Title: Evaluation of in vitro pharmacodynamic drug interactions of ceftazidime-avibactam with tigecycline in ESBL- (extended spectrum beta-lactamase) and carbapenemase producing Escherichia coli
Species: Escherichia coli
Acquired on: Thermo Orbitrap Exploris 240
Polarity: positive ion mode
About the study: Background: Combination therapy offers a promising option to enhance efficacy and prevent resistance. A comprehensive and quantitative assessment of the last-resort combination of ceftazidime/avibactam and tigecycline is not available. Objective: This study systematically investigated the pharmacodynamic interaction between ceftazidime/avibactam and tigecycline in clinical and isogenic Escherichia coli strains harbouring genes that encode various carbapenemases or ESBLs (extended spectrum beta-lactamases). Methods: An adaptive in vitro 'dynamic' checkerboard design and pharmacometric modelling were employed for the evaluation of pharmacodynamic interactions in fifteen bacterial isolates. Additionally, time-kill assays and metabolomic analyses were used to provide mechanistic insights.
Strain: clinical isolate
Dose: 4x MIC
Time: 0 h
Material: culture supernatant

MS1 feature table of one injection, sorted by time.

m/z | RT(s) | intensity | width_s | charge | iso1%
780.5215 | 135 | 1.2e6 | 7 | 1 | 53
280.1675 | 135 | 9.9e5 | 7 | - | -
647.3754 | 135 | 8.4e5 | 7 | - | -
557.3326 | 135 | 8.2e5 | 6 | - | -
797.4643 | 135 | 6.2e5 | 7 | - | -
215.1025 | 136 | 1.0e6 | 13 | - | -
303.1699 | 136 | 8.9e5 | 7 | - | -
594.3842 | 136 | 6.1e5 | 6 | - | -
514.3230 | 137 | 2.2e6 | 50 | - | -
482.2968 | 137 | 1.8e6 | 12 | 1 | 28
219.0797 | 137 | 1.5e6 | 9 | - | -
410.1708 | 137 | 1.4e6 | 8 | 1 | 28
135.0915 | 137 | 1.4e6 | 6 | - | -
251.1416 | 137 | 1.2e6 | 19 | - | -
271.1650 | 137 | 1.1e6 | 9 | - | -
289.1393 | 137 | 1.1e6 | 7 | - | -
123.0915 | 137 | 8.5e5 | 13 | - | -
224.0916 | 137 | 7.7e5 | 6 | - | -
497.2424 | 137 | 7.0e5 | 7 | - | -
300.1550 | 138 | 1.7e6 | 15 | 1 | 19
768.5216 | 138 | 1.4e6 | 6 | 1 | 49
231.1766 | 138 | 8.7e5 | 31 | - | -
539.2853 | 138 | 7.0e5 | 11 | - | -
362.2106 | 138 | 6.8e5 | 11 | - | -
377.1451 | 139 | 8.8e5 | 6 | - | -
132.0653 | 140 | 2.8e6 | 164 | - | -
231.1626 | 140 | 1.2e6 | 15 | - | -
327.1911 | 140 | 9.0e5 | 22 | - | -
233.1283 | 140 | 6.3e5 | 18 | - | -
403.1531 | 141 | 1.1e6 | 9 | - | -
337.2230 | 141 | 1.1e6 | 15 | - | -
229.1467 | 141 | 7.3e5 | 6 | - | -
545.3731 | 141 | 7.0e5 | 16 | - | -
353.1703 | 141 | 6.4e5 | 21 | - | -
505.3014 | 142 | 6.9e6 | 11 | 1 | 30
139.0500 | 142 | 3.0e6 | 8 | - | -
601.3435 | 142 | 3.0e6 | 15 | 1 | 27
245.1760 | 142 | 2.6e6 | 11 | - | -
360.2126 | 142 | 2.1e6 | 97 | - | -
599.3276 | 142 | 1.8e6 | 15 | 1 | 30
449.2731 | 142 | 1.1e6 | 9 | - | -
677.4337 | 142 | 9.0e5 | 9 | - | -
87.0995 | 142 | 7.4e5 | 13 | - | -
356.2653 | 142 | 7.1e5 | 14 | - | -
277.1178 | 143 | 2.9e6 | 12 | 1 | 15
754.5059 | 143 | 1.6e6 | 11 | 1 | 43
671.4694 | 143 | 1.1e6 | 10 | - | -
303.1911 | 143 | 9.6e5 | 9 | - | -
378.2383 | 143 | 9.6e5 | 10 | 1 | 36
408.2601 | 143 | 8.5e5 | 17 | - | -
553.2283 | 143 | 7.4e5 | 7 | - | -
698.3953 | 144 | 1.9e6 | 9 | 1 | 26
74.0963 | 144 | 1.3e6 | 10 | - | -
245.1732 | 144 | 1.1e6 | 22 | - | -
521.2962 | 144 | 1.0e6 | 9 | - | -
618.3487 | 144 | 7.3e5 | 11 | 1 | 48
505.2286 | 144 | 7.0e5 | 16 | - | -
374.1706 | 144 | 6.7e5 | 13 | - | -
132.1017 | 145 | 6.7e6 | 19 | - | -
604.3332 | 145 | 8.2e5 | 10 | - | -
245.2040 | 145 | 6.6e5 | 9 | - | -
534.2438 | 145 | 6.3e5 | 11 | - | -
99.0915 | 146 | 7.3e6 | 5 | - | -
550.2863 | 146 | 1.9e6 | 6 | 1 | 37
288.0974 | 146 | 1.5e6 | 6 | - | -
360.1943 | 146 | 1.1e6 | 9 | - | -
561.4044 | 146 | 7.8e5 | 19 | - | -
245.2011 | 146 | 7.7e5 | 19 | - | -
306.1081 | 147 | 2.0e6 | 6 | 1 | 25
405.1654 | 147 | 1.6e6 | 28 | - | -
246.1828 | 148 | 4.5e6 | 19 | - | -
572.4008 | 148 | 4.5e6 | 10 | 1 | 28
199.1803 | 148 | 3.1e6 | 12 | 1 | 15
489.3640 | 148 | 1.9e6 | 8 | 1 | 35
305.1492 | 148 | 1.6e6 | 7 | 1 | 22
120.0806 | 148 | 1.6e6 | 5 | - | -
544.3334 | 148 | 1.5e6 | 14 | 1 | 34
621.3232 | 148 | 1.5e6 | 19 | - | -
76.0392 | 148 | 1.0e6 | 154 | - | -
525.3753 | 148 | 8.4e5 | 6 | 1 | 37
590.3543 | 148 | 8.1e5 | 16 | - | -
228.4183 | 148 | 7.3e5 | 11 | - | -
635.3276 | 148 | 7.3e5 | 13 | - | -
376.2227 | 149 | 3.9e6 | 10 | 1 | 20
560.4011 | 149 | 2.4e6 | 22 | - | -
657.3959 | 149 | 2.2e6 | 19 | 1 | 39
537.3748 | 149 | 1.6e6 | 6 | 1 | 20
61.2969 | 149 | 1.3e6 | 19 | - | -
209.1283 | 149 | 1.2e6 | 15 | - | -
323.1386 | 149 | 9.7e5 | 6 | - | -
228.4166 | 149 | 9.7e5 | 30 | - | -
426.3070 | 149 | 9.6e5 | 6 | - | -
576.3958 | 149 | 8.9e5 | 17 | - | -
659.4327 | 149 | 7.3e5 | 15 | - | -
358.2082 | 150 | 1.8e6 | 6 | 1 | 15
245.2375 | 150 | 1.5e6 | 16 | - | -
253.1568 | 150 | 1.3e6 | 14 | - | -
562.3802 | 150 | 1.1e6 | 14 | 1 | 38
511.3597 | 150 | 6.6e5 | 5 | - | -
245.1964 | 151 | 1.6e6 | 20 | 1 | 28
89.0418 | 151 | 9.2e5 | 6 | - | -
227.1389 | 152 | 3.3e6 | 15 | 1 | 15
392.1926 | 152 | 1.9e6 | 7 | 1 | 23
118.1225 | 152 | 1.6e6 | 8 | - | -
461.2730 | 152 | 1.6e6 | 15 | 1 | 29
120.0806 | 152 | 1.6e6 | 9 | - | -
558.3855 | 153 | 1.9e6 | 12 | 1 | 40
574.4169 | 153 | 1.6e6 | 12 | 1 | 38
477.2468 | 153 | 8.0e5 | 15 | - | -
851.5583 | 153 | 7.4e5 | 10 | 1 | 44
132.1017 | 154 | 7.2e6 | 18 | - | -
287.1599 | 154 | 2.3e6 | 23 | 1 | 25
580.3817 | 154 | 8.3e5 | 9 | - | -
233.1771 | 155 | 7.7e5 | 34 | - | -
268.1290 | 156 | 3.4e6 | 9 | - | -
94.0650 | 156 | 9.6e5 | 7 | - | -
258.1444 | 156 | 9.0e5 | 15 | - | -
137.0456 | 157 | 8.2e6 | 5 | 1 | 5
740.4905 | 157 | 2.2e6 | 12 | 1 | 35
306.1081 | 157 | 1.3e6 | 6 | - | -
186.1024 | 157 | 6.9e5 | 7 | - | -
251.2039 | 157 | 6.2e5 | 22 | - | -
251.1413 | 158 | 1.8e6 | 24 | - | -
183.1127 | 158 | 1.8e6 | 15 | - | -
715.4225 | 158 | 1.3e6 | 21 | 1 | 35
468.2448 | 158 | 1.0e6 | 14 | 1 | 41
498.3282 | 158 | 7.3e5 | 12 | - | -
328.2084 | 159 | 1.4e6 | 16 | - | -
366.1786 | 159 | 1.0e6 | 15 | - | -
229.1471 | 159 | 7.8e5 | 27 | - | -
231.1585 | 159 | 6.9e5 | 9 | - | -
259.1109 | 159 | 6.9e5 | 10 | - | -
476.2023 | 159 | 6.5e5 | 11 | - | -
766.5059 | 160 | 2.7e6 | 17 | 1 | 47
328.2355 | 160 | 1.6e6 | 19 | - | -
578.3654 | 161 | 3.4e6 | 23 | 1 | 35
556.3697 | 161 | 2.4e6 | 35 | 1 | 38
385.2807 | 161 | 1.1e6 | 9 | - | -
251.0948 | 161 | 6.5e5 | 30 | - | -
627.3701 | 161 | 6.3e5 | 10 | - | -
229.1182 | 162 | 6.3e6 | 12 | 1 | 11
293.1129 | 162 | 3.2e6 | 12 | - | -
329.2199 | 162 | 2.0e6 | 18 | - | -
253.1571 | 162 | 1.8e6 | 28 | - | -
613.3433 | 162 | 8.9e5 | 14 | 1 | 35
169.1334 | 162 | 8.7e5 | 13 | - | -
115.0864 | 162 | 7.9e5 | 15 | - | -
643.4379 | 163 | 2.8e6 | 37 | 1 | 40
70.0639 | 163 | 2.5e6 | 23 | - | -
457.2289 | 163 | 2.3e6 | 15 | 1 | 25
231.1622 | 163 | 1.5e6 | 15 | - | -
251.1389 | 163 | 1.0e6 | 17 | - | -
70.0650 | 164 | 4.3e6 | 65 | - | -
245.1494 | 164 | 1.6e6 | 23 | - | -
521.2237 | 164 | 9.7e5 | 9 | - | -
326.1707 | 165 | 1.5e6 | 20 | - | -
403.1531 | 165 | 1.2e6 | 8 | - | -
696.3800 | 165 | 1.1e6 | 12 | 1 | 44
599.3279 | 165 | 1.1e6 | 23 | - | -
604.3330 | 165 | 6.3e5 | 9 | - | -
163.1228 | 165 | 6.2e5 | 8 | - | -
325.1754 | 166 | 4.2e6 | 19 | - | -
166.0722 | 166 | 1.4e6 | 6 | - | -
281.1759 | 166 | 1.1e6 | 7 | - | -
229.1605 | 166 | 8.3e5 | 17 | - | -
653.3857 | 166 | 6.8e5 | 15 | - | -
180.1494 | 166 | 6.7e5 | 10 | - | -
280.1671 | 167 | 1.1e6 | 5 | - | -
647.3277 | 168 | 1.9e6 | 9 | 1 | 33
231.1584 | 168 | 1.0e6 | 19 | - | -
578.3178 | 168 | 9.9e5 | 9 | - | -
360.1952 | 169 | 4.8e6 | 13 | 1 | 22
124.0391 | 169 | 1.3e6 | 19 | - | -
619.3077 | 169 | 1.1e6 | 19 | - | -
229.1470 | 169 | 1.1e6 | 13 | - | -
254.1172 | 169 | 9.7e5 | 32 | - | -
326.1787 | 169 | 8.7e5 | 16 | - | -
594.3852 | 169 | 8.7e5 | 12 | 1 | 21
576.3134 | 169 | 6.0e5 | 18 | - | -
251.1433 | 170 | 2.0e6 | 3 | - | -
328.2124 | 170 | 1.8e6 | 9 | - | -
247.1188 | 170 | 1.7e6 | 19 | - | -
749.4065 | 170 | 1.4e6 | 9 | 1 | 40
539.3180 | 170 | 1.3e6 | 10 | 1 | 24
597.3121 | 170 | 7.7e5 | 23 | - | -
272.1390 | 170 | 6.6e5 | 14 | - | -
427.3023 | 170 | 5.9e5 | 14 | - | -
370.1686 | 171 | 2.8e6 | 20 | 1 | 14
280.1675 | 171 | 7.4e5 | 6 | - | -
306.1082 | 172 | 1.8e6 | 7 | 1 | 35
156.1130 | 172 | 1.1e6 | 8 | - | -
288.0976 | 172 | 1.0e6 | 6 | - | -
251.1415 | 173 | 2.0e6 | 16 | - | -
251.1567 | 173 | 1.9e6 | 28 | - | -
559.3313 | 173 | 6.4e5 | 23 | - | -
721.3868 | 174 | 1.5e6 | 15 | 1 | 63
252.1474 | 176 | 3.6e6 | 33 | - | -
558.3277 | 176 | 2.0e6 | 15 | - | -
701.4070 | 176 | 1.4e6 | 18 | 1 | 41
566.3653 | 176 | 1.1e6 | 35 | - | -
378.2133 | 176 | 1.0e6 | 19 | - | -
741.4285 | 176 | 8.9e5 | 9 | 1 | 47
164.0705 | 176 | 8.5e5 | 8 | - | -
408.2490 | 177 | 7.1e6 | 12 | 1 | 23
219.1126 | 177 | 6.2e5 | 11 | - | -
554.2813 | 177 | 6.1e5 | 23 | - | -
350.2071 | 177 | 5.7e6 | 11 | 1 | 22
721.4482 | 177 | 9.6e5 | 12 | 1 | 41
128.0704 | 177 | 9.5e5 | 32 | - | -
633.3121 | 177 | 7.8e5 | 12 | 1 | 44
114.0660 | 178 | 4.1e6 | 6 | - | -
644.3756 | 178 | 1.9e6 | 9 | 1 | 39
735.3911 | 178 | 1.0e6 | 11 | 1 | 45
388.2075 | 178 | 6.7e5 | 45 | - | -
104.1068 | 179 | 7.1e6 | 5 | - | -
240.1017 | 179 | 6.5e6 | 11 | 1 | 22
445.3017 | 179 | 2.5e6 | 12 | - | -
362.2108 | 179 | 9.8e5 | 12 | - | -
624.3962 | 179 | 8.8e5 | 11 | 1 | 34
85.0759 | 180 | 1.7e6 | 7 | - | -
580.3698 | 180 | 1.1e6 | 14 | 1 | 39
607.3803 | 180 | 7.8e5 | 25 | 1 | 42
206.1174 | 180 | 6.5e5 | 11 | - | -
416.2152 | 180 | 6.1e5 | 11 | - | -
261.0901 | 181 | 3.8e6 | 17 | - | -
285.1343 | 181 | 3.8e6 | 18 | - | -
245.1283 | 181 | 1.0e6 | 12 | 1 | 24
209.1283 | 181 | 9.1e5 | 16 | - | -
266.1512 | 181 | 7.4e5 | 12 | - | -
521.1727 | 181 | 7.4e5 | 11 | - | -
120.0807 | 182 | 3.5e6 | 18 | 1 | 11
622.3799 | 182 | 2.0e6 | 10 | 1 | 33
699.3910 | 182 | 9.0e5 | 23 | - | -
219.1490 | 182 | 7.7e5 | 13 | - | -
513.2676 | 182 | 7.7e5 | 15 | - | -
658.3788 | 182 | 6.8e5 | 8 | 1 | 59
358.1429 | 182 | 6.4e5 | 23 | - | -
265.1617 | 183 | 9.8e5 | 9 | - | -
385.2806 | 183 | 9.1e5 | 10 | - | -
235.1439 | 183 | 8.5e5 | 11 | - | -
231.1622 | 184 | 1.5e6 | 28 | - | -
229.1470 | 184 | 1.2e6 | 24 | - | -
189.1021 | 184 | 8.6e5 | 9 | - | -
319.2054 | 184 | 7.7e5 | 46 | - | -
318.1446 | 184 | 6.5e5 | 7 | - | -
525.2702 | 185 | 3.0e6 | 16 | 1 | 33
286.1375 | 185 | 8.9e5 | 16 | - | -
166.0861 | 186 | 4.9e6 | 23 | - | -
203.1389 | 186 | 6.5e5 | 27 | - | -
287.1711 | 188 | 3.8e6 | 9 | 1 | 13
396.1949 | 188 | 1.7e6 | 11 | 1 | 23
556.3333 | 188 | 1.2e6 | 16 | - | -
229.1619 | 189 | 1.4e6 | 38 | - | -
229.1473 | 189 | 1.3e6 | 28 | - | -
453.2164 | 189 | 6.4e5 | 6 | - | -
314.2072 | 189 | 7.9e6 | 18 | 1 | 15
415.2548 | 189 | 1.8e6 | 98 | - | -
342.2134 | 189 | 1.6e6 | 13 | 1 | 17
286.1759 | 189 | 1.2e6 | 56 | - | -
542.3543 | 189 | 6.3e5 | 13 | - | -
104.0527 | 190 | 1.5e6 | 10 | - | -
429.2818 | 190 | 1.4e6 | 11 | 1 | 19
227.1252 | 190 | 9.7e5 | 9 | - | -
229.1486 | 191 | 1.4e6 | 14 | - | -
231.1585 | 191 | 8.7e5 | 17 | - | -
273.1442 | 192 | 6.3e5 | 21 | - | -
357.1654 | 193 | 2.2e6 | 15 | 1 | 18
231.1623 | 193 | 2.0e6 | 13 | - | -
587.3279 | 193 | 9.8e5 | 11 | 1 | 33
173.1283 | 193 | 6.8e5 | 37 | - | -
229.1603 | 194 | 1.6e6 | 41 | - | -
619.3441 | 195 | 8.8e5 | 17 | 1 | 33
132.1017 | 196 | 7.0e6 | 29 | - | -
487.3122 | 196 | 1.0e6 | 20 | 1 | 31
313.1545 | 197 | 9.7e5 | 12 | - | -
655.4381 | 197 | 6.6e5 | 11 | - | -
305.1491 | 199 | 1.8e6 | 14 | 1 | 19
70.0650 | 200 | 4.3e6 | 25 | - | -
556.3699 | 200 | 3.1e6 | 17 | 1 | 30
120.0806 | 200 | 1.7e6 | 8 | - | -
227.1753 | 200 | 9.4e5 | 18 | - | -
641.4223 | 200 | 8.3e5 | 22 | - | -
185.1283 | 201 | 1.2e6 | 19 | 1 | 11
132.1017 | 201 | 7.8e6 | 8 | - | -
249.0902 | 201 | 1.8e6 | 17 | - | -
417.2164 | 201 | 1.1e6 | 20 | 1 | 29
266.0439 | 201 | 7.7e5 | 8 | - | -
186.0872 | 202 | 3.8e6 | 7 | 1 | 7
213.1597 | 202 | 3.6e6 | 34 | - | -
413.2755 | 202 | 3.0e6 | 24 | 1 | 26
479.2528 | 202 | 8.8e5 | 10 | 1 | 26
297.1264 | 203 | 6.1e6 | 28 | 1 | 19
231.1622 | 203 | 4.2e6 | 10 | - | -
643.4380 | 203 | 2.8e6 | 20 | 1 | 34
346.2334 | 203 | 1.8e6 | 23 | 1 | 16
726.3691 | 203 | 1.8e6 | 9 | 1 | 33
445.3017 | 203 | 1.3e6 | 14 | - | -
724.3533 | 203 | 6.3e5 | 11 | 1 | 53
231.2192 | 205 | 1.0e6 | 6 | - | -
631.2965 | 207 | 8.7e5 | 15 | - | -
359.1598 | 208 | 3.8e6 | 19 | 1 | 24
633.3121 | 208 | 3.3e6 | 19 | 1 | 39
578.3546 | 210 | 1.7e6 | 39 | - | -
437.3693 | 210 | 1.4e6 | 9 | 1 | 17
104.1046 | 210 | 1.4e6 | 10 | - | -
718.3645 | 210 | 9.4e5 | 12 | 1 | 44
104.1098 | 210 | 9.3e5 | 7 | - | -
364.1863 | 210 | 7.8e5 | 10 | - | -
631.4379 | 211 | 7.7e6 | 16 | 1 | 38
186.1680 | 211 | 6.4e5 | 28 | - | -
73.0839 | 211 | 6.1e5 | 10 | - | -
522.4218 | 213 | 6.2e6 | 7 | 1 | 28
317.2198 | 213 | 1.1e6 | 18 | - | -
245.1282 | 213 | 1.1e6 | 8 | - | -
550.3341 | 214 | 3.6e6 | 17 | 1 | 30
400.2634 | 214 | 9.7e5 | 22 | - | -
171.1490 | 215 | 4.8e6 | 21 | - | -
70.0650 | 215 | 4.5e6 | 11 | - | -
459.2598 | 215 | 3.3e6 | 49 | - | -
302.2072 | 215 | 2.4e6 | 19 | - | -
121.0646 | 215 | 1.5e6 | 9 | - | -
497.2422 | 215 | 1.2e6 | 11 | - | -
231.1568 | 215 | 1.2e6 | 11 | - | -
557.4014 | 215 | 1.1e6 | 20 | 1 | 35
229.0973 | 215 | 1.1e6 | 7 | - | -
106.0497 | 215 | 7.6e5 | 51 | - | -
138.0912 | 215 | 6.5e5 | 8 | - | -
231.1623 | 215 | 6.9e6 | 15 | - | -
651.4067 | 215 | 3.2e6 | 10 | 1 | 38
231.1595 | 215 | 2.8e6 | 17 | - | -
238.1375 | 215 | 1.8e6 | 24 | - | -
231.1237 | 215 | 1.8e6 | 17 | - | -
532.3698 | 215 | 1.5e6 | 16 | - | -
219.1490 | 215 | 1.4e6 | 14 | - | -
281.0986 | 215 | 1.0e6 | 15 | - | -
570.3027 | 215 | 8.7e5 | 15 | - | -
399.2599 | 216 | 5.2e6 | 18 | - | -
72.0794 | 216 | 4.1e6 | 21 | - | -
247.1438 | 216 | 2.5e6 | 13 | 1 | 21
482.2968 | 216 | 1.3e6 | 24 | - | -
629.4222 | 216 | 1.1e6 | 21 | - | -
259.1651 | 216 | 9.8e5 | 18 | - | -
231.1846 | 216 | 8.7e5 | 13 | - | -
389.1373 | 216 | 6.9e5 | 12 | - | -
619.2996 | 216 | 6.0e5 | 13 | - | -
233.1742 | 217 | 4.2e6 | 24 | - | -
460.2634 | 217 | 1.0e6 | 45 | - | -
231.1760 | 218 | 7.2e6 | 18 | - | -
185.1647 | 218 | 4.5e6 | 32 | - | -
338.2046 | 218 | 2.3e6 | 16 | 1 | 16
564.3385 | 218 | 1.7e6 | 16 | 1 | 43
358.1734 | 218 | 9.5e5 | 13 | - | -
374.1475 | 218 | 6.4e5 | 12 | - | -
130.0973 | 219 | 8.1e6 | 5 | - | -
566.3542 | 219 | 3.5e6 | 13 | 1 | 35
231.1798 | 219 | 3.0e6 | 21 | - | -
231.1212 | 219 | 2.1e6 | 19 | - | -
87.0996 | 219 | 1.1e6 | 10 | - | -
585.4075 | 219 | 1.1e6 | 11 | 1 | 35
228.4171 | 219 | 1.0e6 | 19 | - | -
354.1786 | 220 | 1.4e6 | 13 | 1 | 19
233.1702 | 220 | 6.7e5 | 18 | - | -
231.1635 | 221 | 8.6e6 | 7 | - | -
270.1825 | 221 | 2.4e6 | 12 | - | -
231.2164 | 221 | 1.7e6 | 14 | 1 | 22
229.1466 | 221 | 1.1e6 | 14 | - | -
668.4445 | 221 | 6.2e5 | 7 | - | -
271.1894 | 222 | 3.9e6 | 11 | 1 | 9
492.2895 | 222 | 2.2e6 | 19 | - | -
342.2496 | 223 | 1.2e6 | 8 | - | -
522.3366 | 223 | 7.2e5 | 7 | - | -
760.4704 | 223 | 6.2e5 | 13 | - | -
232.1672 | 224 | 7.4e6 | 24 | - | -
112.0868 | 224 | 2.5e6 | 10 | - | -
279.1335 | 224 | 9.1e5 | 22 | - | -
665.3384 | 224 | 8.7e5 | 15 | 1 | 46
491.2860 | 225 | 6.7e6 | 19 | - | -
231.1863 | 225 | 1.2e6 | 17 | - | -
723.3913 | 225 | 1.2e6 | 15 | 1 | 51
461.3330 | 225 | 1.1e6 | 13 | - | -
261.1230 | 225 | 6.8e5 | 14 | - | -
556.3334 | 225 | 6.7e5 | 15 | - | -
560.3286 | 225 | 6.6e5 | 19 | - | -
69.0697 | 225 | 6.3e5 | 10 | - | -
270.2018 | 226 | 1.5e6 | 6 | - | -
236.1160 | 226 | 1.3e6 | 24 | - | -
231.1909 | 226 | 6.5e5 | 20 | - | -
493.2288 | 227 | 1.8e6 | 18 | 1 | 28
200.1280 | 227 | 1.2e6 | 14 | - | -
196.0967 | 227 | 6.9e5 | 16 | - | -
461.2425 | 228 | 3.4e6 | 19 | 1 | 24
435.1759 | 228 | 1.4e6 | 33 | - | -
87.0996 | 228 | 1.2e6 | 13 | - | -
639.4189 | 228 | 1.1e6 | 8 | - | -
231.2201 | 228 | 9.8e5 | 8 | - | -
548.3648 | 228 | 9.3e5 | 19 | - | -
257.1858 | 228 | 8.5e5 | 41 | - | -
562.3803 | 228 | 1.1e6 | 26 | - | -
259.1286 | 228 | 8.4e5 | 19 | - | -
264.1458 | 228 | 7.8e5 | 8 | - | -
